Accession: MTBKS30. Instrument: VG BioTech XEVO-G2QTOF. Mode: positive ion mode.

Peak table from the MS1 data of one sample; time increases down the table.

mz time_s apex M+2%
221.085 159 1.6e2 -
346.143 159 1.5e2 -
175.059 159 1.5e2 -
165.093 159 1.3e2 -
474.105 159 4.3e2 -
137.060 159 4.0e2 -
408.008 159 3.4e2 -
661.264 159 2.8e2 -
111.045 159 2.0e2 -
129.054 159 1.7e2 -
157.048 159 1.6e2 -
289.115 160 1.9e2 -
457.136 160 1.7e2 -
357.104 160 4.1e2 -
516.114 160 2.0e2 -
145.028 161 6.5e2 -
177.053 161 5.7e2 -
165.056 161 5.2e2 -
354.089 161 4.9e2 -
133.027 161 4.8e2 -
499.130 161 4.0e2 -
125.061 161 3.0e2 -
763.104 161 2.9e2 -
167.069 161 2.1e2 -
400.159 161 2.1e2 -
135.042 161 1.9e2 -
409.021 161 1.9e2 -
307.078 161 1.8e2 -
158.115 161 1.5e2 -
325.095 162 7.0e2 -
762.092 162 3.2e2 -
320.176 162 1.8e2 -
135.047 162 1.7e2 -
382.208 163 3.0e2 -
335.077 163 2.6e2 -
601.079 163 2.6e2 -
197.080 163 1.7e2 -
483.208 163 1.6e2 -
185.120 163 1.4e2 -
328.109 163 1.4e2 -
113.058 164 6.1e2 -
288.021 164 3.0e2 -
408.019 164 2.8e2 -
157.053 164 1.5e2 -
169.049 164 1.4e2 -
166.086 165 5.8e2 -
207.137 165 3.6e2 -
155.105 165 2.7e2 -
527.191 165 1.9e2 -
1014.958 165 1.4e2 -
85.029 165 1.3e2 -
353.134 167 7.3e2 -
196.096 167 4.8e2 -
320.167 167 2.1e2 -
759.273 167 2.0e2 -
331.173 167 2.4e2 -
531.155 167 2.2e2 -
371.146 167 2.0e2 -
273.056 167 1.7e2 -
518.129 167 1.7e2 -
139.039 167 1.7e2 -
457.178 167 1.6e2 -
168.066 167 1.5e2 -
137.097 167 1.5e2 -
676.169 167 1.3e2 -
483.195 168 4.5e2 -
517.147 168 4.1e2 -
181.090 168 2.8e2 -
723.181 168 1.4e2 -
295.102 168 1.3e2 -
130.008 168 1.2e2 -
659.160 169 4.9e2 -
443.229 169 4.2e2 -
146.060 169 3.8e2 -
137.057 169 2.6e2 -
105.069 169 1.4e2 -
689.167 170 2.7e2 -
458.242 170 2.2e2 -
141.090 170 1.4e2 -
447.114 171 7.1e2 -
149.094 171 2.2e2 -
762.107 171 1.6e2 -
693.202 172 5.2e2 -
110.020 172 3.0e2 -
169.120 172 2.0e2 -
127.075 172 1.7e2 -
187.132 172 1.5e2 -
185.117 172 1.5e2 -
157.121 172 1.4e2 -
295.058 174 3.4e2 -
482.164 174 3.4e2 -
723.216 174 3.3e2 -
705.176 174 2.8e2 -
182.983 174 2.8e2 -
339.106 174 1.8e2 -
164.046 174 1.7e2 -
169.978 174 1.5e2 -
414.071 175 2.0e2 -
827.123 175 1.7e2 -
352.193 175 1.2e2 -
